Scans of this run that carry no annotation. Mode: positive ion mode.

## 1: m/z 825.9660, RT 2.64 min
- vs (above 60% of base peak): 825.9698
- m (5-25%): 301.0743,312.1008,319.0804,360.8879,365.1599,444.1758,487.0601,498.0948,520.9600,545.4970,556.0242,571.2720,602.0018,612.1460,651.6020,690.0170,695.1860
- w (below 5%): 302.0702,309.1032,311.9818,371.0707,436.9620,461.1817,478.5457,529.1631,551.4622,570.9717,571.0442,576.2581,586.7409,588.0502,607.1460,627.2654,637.0083,670.1500

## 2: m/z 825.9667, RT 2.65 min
- vs (above 60% of base peak): 825.9686
- m (5-25%): 207.1349,226.0839,273.0077,279.0987,317.0723,321.1310,323.0733,338.1140,359.1142,373.0637,405.1394,426.1568,478.5624,505.2247,516.5737,521.8773,546.5328,564.1255,581.9346,584.9407,609.0861,627.2866,677.1369,693.9364,710.0120,745.5809,746.1320,822.0356,823.0685
- w (below 5%): 470.1273,489.1495,571.0911,615.1776,663.1737,821.9924

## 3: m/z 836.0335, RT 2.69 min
- vs (above 60% of base peak): 807.9990,836.0306
- m (5-25%): 223.0922,225.0807,295.1122,306.1163,321.1291,394.0660,395.0898,399.1265,471.1194,477.5744,481.1748,486.9836,495.5619,499.1302,516.9488,519.1766,521.0153,552.0531,561.0887,571.0693,578.9695,591.2389,618.0984,620.9719,654.9572,678.6782,695.9778,723.9681,737.5237,744.0048,809.0135,810.5444,822.1654,833.8381

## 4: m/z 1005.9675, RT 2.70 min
- vs (above 60% of base peak): 1005.9603
- s (25-60%): 943.9786
- m (5-25%): 269.0983,287.0734,307.0833,319.1118,323.0586,352.0909,463.1823,519.2036,528.9530,547.0168,551.0026,559.0316,559.1342,565.2017,589.8899,600.1799,625.9650,673.0439,685.9749,696.5824,723.4261,738.1402,771.2668,804.1011,845.2369,845.9575,879.9828,922.0162,932.3204,944.9701,946.9901,953.2859,997.0624,1004.0710

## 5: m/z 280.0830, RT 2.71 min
- vs (above 60% of base peak): 202.0502
- s (25-60%): 175.0551
- m (5-25%): 173.0506,174.0579,176.0294,184.0390,186.0326,190.0575,191.0884,192.0713,200.1118,203.0953,204.0498,209.1030,213.1167,220.0667,221.0663,221.1254,232.1318,249.1024
- w (below 5%): 203.0452,203.8788,204.1241

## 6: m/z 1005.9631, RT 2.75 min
- vs (above 60% of base peak): 1005.9600
- s (25-60%): 409.1807,489.4869,943.9847
- m (5-25%): 283.1216,295.1190,366.9988,396.7929,410.1667,503.5334,534.8861,562.3715,565.1926,597.0556,608.0684,614.9547,620.1038,629.5449,636.1165,644.1118,691.0903,696.5293,712.9926,718.1680,733.9200,742.0379,756.7699,774.0956,795.5569,888.4094,902.8607,922.0121,922.2114,940.9974,990.9863,1003.4287

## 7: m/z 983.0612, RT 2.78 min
- vs (above 60% of base peak): 922.0197
- s (25-60%): 923.0204
- m (5-25%): 309.1840,365.1533,373.0677,374.0115,452.2180,482.1095,483.1595,502.0464,511.9952,528.6164,547.9127,563.1874,580.0476,581.9285,592.2349,663.0772,674.1253,687.1349,687.9622,696.3757,705.0761,708.0538,709.2458,714.5397,737.3954,742.2153,752.8401,758.1968,772.2275,784.5131,785.6096,879.3068,909.2547,946.3452

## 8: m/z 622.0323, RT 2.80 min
- vs (above 60% of base peak): 622.0253
- m (5-25%): 188.0138,201.0063,223.0324,249.0281,272.9758,274.8832,291.1189,301.0507,307.1108,317.0652,329.1212,337.1049,337.1381,338.1595,344.1601,352.0887,352.1845,353.9559,357.1440,367.0956,389.0269,392.9363,415.9656,432.1461,465.1344,475.9847,478.0826,479.0440,499.1674,500.2022,504.2420,555.0162,573.9843,595.2327,620.2694

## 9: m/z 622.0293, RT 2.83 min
- vs (above 60% of base peak): 622.0321
- m (5-25%): 293.1284,304.9261,307.1155,311.1151,313.0912,325.1531,329.0477,330.0197,331.1062,335.1332,337.1328,339.1510,349.0370,352.1789,352.7266,357.0478,363.1367,381.1001,403.1447,436.9267,439.1670,444.0434,447.0922,475.0947,502.1748,509.1384,539.9990,541.0179,558.0136,586.0222
- w (below 5%): 299.1259,303.0689

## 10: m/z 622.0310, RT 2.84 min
- vs (above 60% of base peak): 622.0229
- s (25-60%): 540.0006
- m (5-25%): 219.0228,238.1396,239.0814,251.1617,253.0480,253.0889,281.1350,307.1252,311.1971,317.1752,322.1386,323.1453,335.1677,335.3141,336.1506,337.1019,339.1301,339.1766,341.0137,349.1237,351.1833,355.1656,370.2739,381.1068,431.9060,438.9763,488.0859,510.1975,515.1405,528.1709,567.9523,601.2460,602.0220,619.2223

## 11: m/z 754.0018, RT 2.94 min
- vs (above 60% of base peak): 711.9629
- m (5-25%): 254.0648,256.1258,283.1474,287.0727,289.0053,339.1444,345.1800,359.1450,383.1332,388.0265,411.1898,414.0435,425.0824,438.0858,453.1248,467.1775,485.1608,498.5557,503.9496,527.9506,541.0003,546.1431,556.6679,593.0667,595.9373,599.4904,615.1805,618.0825,648.0343,655.2353,708.0474,712.9527,712.9948,713.9407,724.1768

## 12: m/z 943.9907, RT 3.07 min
- vs (above 60% of base peak): 943.9940
- m (5-25%): 201.1404,265.1440,310.1696,337.1195,346.0829,368.9608,389.2193,405.9426,431.0969,433.4730,434.9907,437.1278,489.4971,563.2880,587.0084,590.1764,590.6523,592.0190,599.4622,620.0755,626.8140,636.5795,652.9965,671.2691,679.5594,689.2579,695.1214,706.5979,729.2148,731.1885,789.9859,790.0401,797.2601,797.5687,902.0071

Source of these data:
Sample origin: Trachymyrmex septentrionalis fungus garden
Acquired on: maXis
Study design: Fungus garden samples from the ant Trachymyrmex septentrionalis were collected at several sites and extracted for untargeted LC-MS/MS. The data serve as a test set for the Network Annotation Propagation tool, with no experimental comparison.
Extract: dichloromethane/methanol
Method: C18 reversed phase, ESI, maXis Q-TOF
Material: fungus garden
Dataset: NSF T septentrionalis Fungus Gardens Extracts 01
